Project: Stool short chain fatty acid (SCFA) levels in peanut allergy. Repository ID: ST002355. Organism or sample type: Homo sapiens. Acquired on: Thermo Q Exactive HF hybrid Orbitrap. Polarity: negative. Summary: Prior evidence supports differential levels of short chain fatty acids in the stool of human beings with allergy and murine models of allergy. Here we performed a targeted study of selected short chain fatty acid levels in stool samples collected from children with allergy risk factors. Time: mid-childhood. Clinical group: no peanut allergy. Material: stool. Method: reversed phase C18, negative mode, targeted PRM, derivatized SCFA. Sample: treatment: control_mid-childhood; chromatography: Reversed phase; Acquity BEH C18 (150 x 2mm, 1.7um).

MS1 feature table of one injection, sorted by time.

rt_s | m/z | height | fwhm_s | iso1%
261 | 231.871 | 7.8e3 | 3 | -
261 | 151.039 | 1.1e4 | 20 | -
261 | 184.025 | 6.3e3 | 2 | -
261 | 265.928 | 5.8e3 | 1 | -
261 | 164.046 | 1.3e4 | 27 | -
261 | 298.105 | 1.3e4 | 4 | -
261 | 383.852 | 1.1e4 | 14 | -
261 | 423.844 | 7.8e3 | 3 | -
261 | 223.092 | 6.7e3 | 2 | -
261 | 249.030 | 5.5e3 | 2 | -
262 | 155.071 | 7.5e3 | 16 | -
262 | 256.937 | 6.6e3 | 3 | -
262 | 489.830 | 1.3e4 | 41 | -
262 | 249.942 | 8.7e3 | 6 | -
262 | 287.024 | 8.3e3 | 1 | -
262 | 244.940 | 7.6e3 | 7 | -
262 | 185.043 | 7.5e3 | 5 | -
262 | 363.870 | 1.4e4 | 51 | -
262 | 185.006 | 1.1e4 | 40 | -
262 | 332.933 | 9.3e3 | 25 | -
262 | 281.855 | 9.0e3 | 19 | -
262 | 438.875 | 8.8e3 | 5 | -
262 | 189.053 | 8.4e3 | 5 | -
262 | 180.812 | 8.3e3 | 8 | -
262 | 266.910 | 6.1e3 | 1 | -
262 | 222.984 | 1.2e4 | 34 | -
262 | 197.043 | 9.7e3 | 14 | -
262 | 389.892 | 8.9e3 | 60 | -
262 | 254.942 | 8.2e3 | 5 | -
262 | 287.913 | 7.9e3 | 51 | -
262 | 309.895 | 7.6e3 | 3 | -
262 | 354.836 | 6.1e3 | 4 | -
263 | 366.888 | 1.0e4 | 45 | -
263 | 301.031 | 1.0e4 | 51 | -
263 | 166.943 | 8.5e3 | 52 | -
263 | 386.863 | 7.3e3 | 3 | -
263 | 211.908 | 6.6e3 | 5 | -
263 | 323.939 | 6.4e3 | 4 | -
263 | 481.877 | 6.3e3 | 2 | -
263 | 285.927 | 5.5e3 | 3 | -
